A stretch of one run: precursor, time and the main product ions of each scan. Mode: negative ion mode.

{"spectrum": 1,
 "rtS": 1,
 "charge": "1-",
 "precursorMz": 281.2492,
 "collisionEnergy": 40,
 "peak_list": [[281.248, 100], [281.336, 1]]}

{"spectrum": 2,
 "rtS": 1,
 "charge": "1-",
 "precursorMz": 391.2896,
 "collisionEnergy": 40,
 "peak_list": [[59.013, 100], [238.906, 5], [310.089, 5], [281.725, 5], [106.041, 5], [301.780, 5], [204.185, 5]]}

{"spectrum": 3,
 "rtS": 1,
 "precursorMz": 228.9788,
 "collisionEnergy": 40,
 "peak_list": [[83.024, 100], [228.978, 39], [160.977, 12]]}

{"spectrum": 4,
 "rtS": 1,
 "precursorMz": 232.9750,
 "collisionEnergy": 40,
 "peak_list": [[59.013, 100], [134.864, 31], [132.867, 24], [188.984, 10], [232.976, 8]]}

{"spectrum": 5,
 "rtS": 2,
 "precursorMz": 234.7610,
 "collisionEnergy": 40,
 "peak_list": [[134.864, 100], [59.012, 63], [136.861, 40], [132.867, 24], [234.761, 22], [86.023, 9], [86.029, 8]]}

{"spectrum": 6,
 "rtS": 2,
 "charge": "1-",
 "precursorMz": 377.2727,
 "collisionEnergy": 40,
 "peak_list": [[301.803, 100], [350.342, 82], [85.884, 74], [167.942, 73], [103.973, 64]]}

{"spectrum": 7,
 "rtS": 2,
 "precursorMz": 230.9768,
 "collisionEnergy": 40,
 "peak_list": [[83.024, 100], [132.867, 56], [230.977, 42], [59.013, 14], [162.975, 11], [130.930, 6], [228.171, 4]]}

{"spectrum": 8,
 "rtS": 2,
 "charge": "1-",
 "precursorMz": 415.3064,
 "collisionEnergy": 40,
 "peak_list": [[59.012, 100], [301.781, 28], [223.974, 18], [150.829, 14]]}

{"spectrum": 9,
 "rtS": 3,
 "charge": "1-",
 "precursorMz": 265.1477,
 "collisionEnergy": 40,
 "peak_list": [[96.959, 100], [265.147, 95], [102.925, 8], [68.091, 8]]}

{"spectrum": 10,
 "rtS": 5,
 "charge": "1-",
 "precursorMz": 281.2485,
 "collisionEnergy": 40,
 "peak_list": [[281.248, 100]]}

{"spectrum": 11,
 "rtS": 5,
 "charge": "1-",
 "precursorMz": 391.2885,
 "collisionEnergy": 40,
 "peak_list": [[59.012, 100], [301.786, 9], [340.443, 5], [112.169, 4]]}

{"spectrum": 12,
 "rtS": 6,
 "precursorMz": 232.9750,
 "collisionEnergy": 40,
 "peak_list": [[59.013, 100], [188.985, 11], [232.976, 5], [214.914, 4]]}

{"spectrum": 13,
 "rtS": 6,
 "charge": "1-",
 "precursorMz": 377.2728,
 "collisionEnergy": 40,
 "peak_list": [[301.785, 100], [302.747, 68], [265.861, 60], [164.982, 54]]}

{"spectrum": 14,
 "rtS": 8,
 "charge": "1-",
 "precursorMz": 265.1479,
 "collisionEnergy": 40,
 "peak_list": [[96.959, 100], [265.147, 89], [221.418, 8], [59.729, 8], [103.555, 7], [160.063, 7], [84.770, 7]]}

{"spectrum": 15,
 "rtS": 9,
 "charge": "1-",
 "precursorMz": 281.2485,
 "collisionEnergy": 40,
 "peak_list": [[281.248, 100], [81.094, 1]]}

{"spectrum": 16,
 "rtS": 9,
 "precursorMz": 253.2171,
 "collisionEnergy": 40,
 "peak_list": [[253.217, 100], [69.086, 3]]}

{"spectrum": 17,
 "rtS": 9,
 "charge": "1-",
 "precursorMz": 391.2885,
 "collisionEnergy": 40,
 "peak_list": [[59.012, 100], [301.779, 7], [336.545, 5], [207.631, 5], [58.378, 5], [191.810, 4]]}

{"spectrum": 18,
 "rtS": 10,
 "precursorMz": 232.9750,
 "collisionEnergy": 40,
 "peak_list": [[59.012, 100], [188.985, 9], [214.914, 8], [232.975, 4]]}

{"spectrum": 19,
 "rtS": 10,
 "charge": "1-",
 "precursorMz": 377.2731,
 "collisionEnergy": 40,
 "peak_list": [[301.804, 100], [301.768, 65], [213.932, 61], [282.840, 61], [365.421, 58], [166.978, 57], [233.060, 55], [96.909, 52]]}

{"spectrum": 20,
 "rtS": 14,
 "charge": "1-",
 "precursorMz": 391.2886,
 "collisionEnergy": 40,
 "peak_list": [[59.013, 100], [301.789, 9], [58.015, 4], [72.955, 4]]}

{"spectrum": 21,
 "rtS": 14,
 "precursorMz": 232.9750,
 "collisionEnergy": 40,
 "peak_list": [[59.012, 100], [214.913, 10], [188.985, 9], [232.975, 5], [104.000, 4], [59.952, 3]]}

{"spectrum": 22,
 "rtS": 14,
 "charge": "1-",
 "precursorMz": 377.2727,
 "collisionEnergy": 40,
 "peak_list": [[301.803, 100], [301.768, 67], [269.222, 66], [65.072, 51]]}

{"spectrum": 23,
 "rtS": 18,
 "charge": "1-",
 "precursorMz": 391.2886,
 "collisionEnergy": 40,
 "peak_list": [[59.012, 100], [301.791, 13], [151.154, 5], [281.985, 4], [151.170, 4]]}

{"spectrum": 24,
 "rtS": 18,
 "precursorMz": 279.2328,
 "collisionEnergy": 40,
 "peak_list": [[279.233, 100], [83.979, 7], [129.958, 6], [102.140, 6]]}

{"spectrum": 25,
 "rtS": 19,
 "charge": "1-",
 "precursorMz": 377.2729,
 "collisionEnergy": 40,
 "peak_list": [[301.787, 100], [59.330, 48], [64.528, 48], [65.463, 47]]}

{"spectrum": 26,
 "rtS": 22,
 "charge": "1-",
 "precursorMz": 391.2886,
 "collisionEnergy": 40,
 "peak_list": [[59.012, 100], [301.779, 9], [315.674, 5], [366.995, 5], [55.027, 4], [141.865, 4]]}

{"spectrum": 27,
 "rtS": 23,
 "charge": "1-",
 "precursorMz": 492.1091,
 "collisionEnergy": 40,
 "peak_list": [[220.853, 100], [456.130, 66], [184.876, 60], [492.112, 44], [202.887, 29], [301.787, 28], [86.025, 22], [287.266, 21], [268.842, 19]]}

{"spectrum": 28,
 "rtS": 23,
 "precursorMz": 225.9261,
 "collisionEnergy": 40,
 "peak_list": [[61.987, 100], [225.927, 30], [57.033, 13], [156.011, 10]]}

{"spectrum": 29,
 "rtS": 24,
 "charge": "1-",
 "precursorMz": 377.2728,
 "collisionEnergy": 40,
 "peak_list": [[220.568, 100], [341.861, 91], [240.587, 91], [95.200, 90], [127.665, 89], [104.956, 84], [71.503, 84], [137.939, 83], [149.788, 82]]}

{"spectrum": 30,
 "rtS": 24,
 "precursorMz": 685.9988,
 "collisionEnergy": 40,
 "peak_list": [[298.943, 100], [79.956, 15], [98.955, 5], [301.788, 4]]}

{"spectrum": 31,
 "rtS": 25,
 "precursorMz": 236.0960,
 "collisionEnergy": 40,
 "peak_list": [[79.956, 100], [236.096, 74], [63.961, 55], [188.111, 14], [116.053, 14], [172.134, 13], [126.128, 9], [192.116, 5], [68.976, 5], [231.083, 5], [54.064, 5]]}

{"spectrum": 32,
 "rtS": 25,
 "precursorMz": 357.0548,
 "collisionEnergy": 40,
 "peak_list": [[112.984, 100], [68.994, 77], [301.787, 7], [65.787, 4], [90.744, 4], [125.424, 4], [53.545, 4]]}

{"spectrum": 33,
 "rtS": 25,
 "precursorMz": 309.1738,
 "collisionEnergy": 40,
 "peak_list": [[309.174, 100], [96.959, 68], [301.797, 26], [299.338, 11], [275.955, 11], [292.168, 10], [86.020, 9]]}

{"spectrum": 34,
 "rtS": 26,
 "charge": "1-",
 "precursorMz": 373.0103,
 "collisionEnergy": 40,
 "peak_list": [[127.000, 100], [59.013, 88], [141.016, 74], [209.004, 7], [223.020, 3]]}

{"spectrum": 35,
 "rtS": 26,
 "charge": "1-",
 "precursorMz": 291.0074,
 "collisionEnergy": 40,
 "peak_list": [[59.013, 100], [127.000, 94], [141.016, 46]]}

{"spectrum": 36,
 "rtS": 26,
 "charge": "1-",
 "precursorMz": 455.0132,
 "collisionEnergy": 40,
 "peak_list": [[127.000, 100], [141.016, 95], [59.013, 93], [209.005, 15], [291.007, 9], [301.781, 6], [223.020, 6], [97.860, 4]]}

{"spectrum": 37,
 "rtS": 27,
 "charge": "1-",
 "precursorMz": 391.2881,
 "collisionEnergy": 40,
 "peak_list": [[59.013, 100], [53.935, 26], [118.082, 25], [107.987, 22], [61.958, 21], [145.896, 21]]}

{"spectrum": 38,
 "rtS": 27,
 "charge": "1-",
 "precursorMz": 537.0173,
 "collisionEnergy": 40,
 "peak_list": [[141.016, 100], [59.013, 97], [127.000, 89], [301.807, 60], [157.141, 25]]}

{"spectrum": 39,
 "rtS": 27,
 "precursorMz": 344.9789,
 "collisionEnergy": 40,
 "peak_list": [[112.985, 100], [127.000, 98], [59.013, 60], [301.794, 26], [87.007, 20], [141.016, 20], [84.088, 16], [285.189, 14], [101.108, 13], [92.026, 12]]}

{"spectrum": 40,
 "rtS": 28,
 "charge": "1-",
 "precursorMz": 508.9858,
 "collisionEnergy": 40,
 "peak_list": [[127.000, 100], [112.985, 75], [59.013, 36], [301.791, 35], [141.016, 24], [209.006, 23]]}

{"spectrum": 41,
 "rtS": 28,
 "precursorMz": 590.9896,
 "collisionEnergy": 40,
 "peak_list": [[127.000, 100], [59.013, 56], [112.985, 52], [141.016, 31], [103.006, 29]]}

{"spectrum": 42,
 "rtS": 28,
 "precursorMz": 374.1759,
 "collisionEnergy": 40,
 "peak_list": [[189.070, 100], [374.178, 94], [169.098, 85], [99.055, 59], [141.066, 53], [59.013, 50], [301.808, 46], [147.059, 40], [332.166, 39], [145.100, 33], [248.827, 32], [91.061, 32]]}

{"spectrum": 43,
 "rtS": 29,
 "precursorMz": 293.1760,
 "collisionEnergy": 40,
 "peak_list": [[221.154, 100], [236.105, 74], [220.146, 50], [293.177, 25], [193.160, 17], [192.116, 14], [249.188, 9], [69.089, 6], [71.012, 6], [71.101, 6], [163.944, 6], [125.856, 6]]}

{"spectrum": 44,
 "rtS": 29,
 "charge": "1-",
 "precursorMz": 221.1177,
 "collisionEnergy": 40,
 "peak_list": [[221.118, 100], [59.012, 55], [177.127, 15], [149.097, 14]]}

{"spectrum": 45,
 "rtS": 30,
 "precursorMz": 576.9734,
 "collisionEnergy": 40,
 "peak_list": [[127.000, 100], [301.809, 79], [301.775, 58], [546.503, 47], [86.021, 44], [423.910, 41], [195.076, 39], [183.230, 38], [125.832, 36], [58.948, 35]]}

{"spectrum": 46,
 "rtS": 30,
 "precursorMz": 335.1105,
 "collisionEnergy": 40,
 "peak_list": [[161.024, 100], [267.287, 93], [301.793, 87]]}

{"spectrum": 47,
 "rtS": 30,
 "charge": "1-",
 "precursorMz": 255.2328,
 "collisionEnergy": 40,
 "peak_list": [[255.233, 100], [225.001, 2]]}

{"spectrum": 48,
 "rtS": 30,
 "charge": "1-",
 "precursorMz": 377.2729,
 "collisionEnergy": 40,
 "peak_list": [[301.784, 100], [72.825, 45], [75.250, 43], [81.980, 41]]}

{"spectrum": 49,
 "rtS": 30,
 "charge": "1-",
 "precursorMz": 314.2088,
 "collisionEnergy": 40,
 "peak_list": [[129.102, 100], [238.192, 49], [87.056, 29], [154.187, 24]]}

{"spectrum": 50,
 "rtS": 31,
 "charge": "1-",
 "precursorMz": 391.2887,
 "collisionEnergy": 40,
 "peak_list": [[59.013, 100], [301.804, 6], [281.204, 5], [67.067, 4], [151.925, 4]]}

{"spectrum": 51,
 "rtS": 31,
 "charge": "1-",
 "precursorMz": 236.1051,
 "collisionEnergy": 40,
 "peak_list": [[236.105, 100], [177.091, 55], [192.115, 37], [148.052, 13], [111.033, 6], [180.160, 6], [126.094, 6]]}

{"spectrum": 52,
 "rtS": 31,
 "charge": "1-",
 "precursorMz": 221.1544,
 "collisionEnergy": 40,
 "peak_list": [[221.154, 100], [59.013, 4], [206.126, 2], [205.123, 2]]}

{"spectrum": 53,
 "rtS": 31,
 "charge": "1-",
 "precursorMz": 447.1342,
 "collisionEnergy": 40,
 "peak_list": [[447.134, 100], [78.958, 23], [149.000, 16], [301.805, 14], [125.917, 9]]}

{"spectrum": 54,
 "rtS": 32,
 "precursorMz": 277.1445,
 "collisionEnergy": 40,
 "peak_list": [[134.036, 100], [127.112, 91], [277.147, 78], [205.160, 49], [175.076, 41]]}

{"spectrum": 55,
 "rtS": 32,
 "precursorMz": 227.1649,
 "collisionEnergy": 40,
 "peak_list": [[227.165, 100], [97.065, 8], [59.013, 8], [57.033, 8]]}

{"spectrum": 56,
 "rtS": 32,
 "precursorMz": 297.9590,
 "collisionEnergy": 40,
 "peak_list": [[77.964, 100], [297.959, 60], [184.043, 11], [272.159, 7]]}

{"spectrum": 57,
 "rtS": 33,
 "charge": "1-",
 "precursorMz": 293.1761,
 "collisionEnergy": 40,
 "peak_list": [[221.154, 100], [236.105, 69], [220.146, 51], [293.176, 26], [193.159, 25], [192.115, 15], [136.089, 10], [249.186, 9], [71.013, 8], [177.092, 7], [205.124, 6], [96.959, 5]]}

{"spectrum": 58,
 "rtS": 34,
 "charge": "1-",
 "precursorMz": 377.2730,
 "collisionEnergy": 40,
 "peak_list": [[301.807, 100], [301.775, 95], [65.946, 71], [61.987, 63], [311.963, 60], [54.985, 56], [185.007, 55]]}

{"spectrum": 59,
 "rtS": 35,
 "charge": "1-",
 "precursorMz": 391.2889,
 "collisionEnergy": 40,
 "peak_list": [[59.013, 100], [301.776, 7], [337.033, 4], [71.087, 4], [290.360, 4]]}

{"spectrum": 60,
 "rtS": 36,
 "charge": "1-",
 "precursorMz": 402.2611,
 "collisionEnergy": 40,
 "peak_list": [[61.987, 100], [301.795, 6], [159.857, 4], [346.244, 4], [81.084, 4]]}

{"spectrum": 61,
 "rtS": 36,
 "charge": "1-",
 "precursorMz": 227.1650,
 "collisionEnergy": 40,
 "peak_list": [[227.165, 100], [199.134, 27], [57.033, 23], [101.059, 15], [188.778, 13], [125.974, 11]]}

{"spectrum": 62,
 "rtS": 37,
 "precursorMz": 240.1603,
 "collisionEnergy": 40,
 "peak_list": [[240.160, 100], [196.172, 25], [88.022, 18], [215.940, 18], [114.839, 17], [181.176, 16]]}

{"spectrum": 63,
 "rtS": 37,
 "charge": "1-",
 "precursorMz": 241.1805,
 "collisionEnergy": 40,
 "peak_list": [[241.181, 100], [236.186, 12], [81.001, 11], [190.079, 11], [143.110, 10]]}

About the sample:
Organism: Homo sapiens; Rickettsia parkeri
MS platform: Thermo Q Exactive HF hybrid Orbitrap
Sample: time: 4 days; treatment: Rickettsia parkeri infection; material: A549 cells; strain: A549
Dataset: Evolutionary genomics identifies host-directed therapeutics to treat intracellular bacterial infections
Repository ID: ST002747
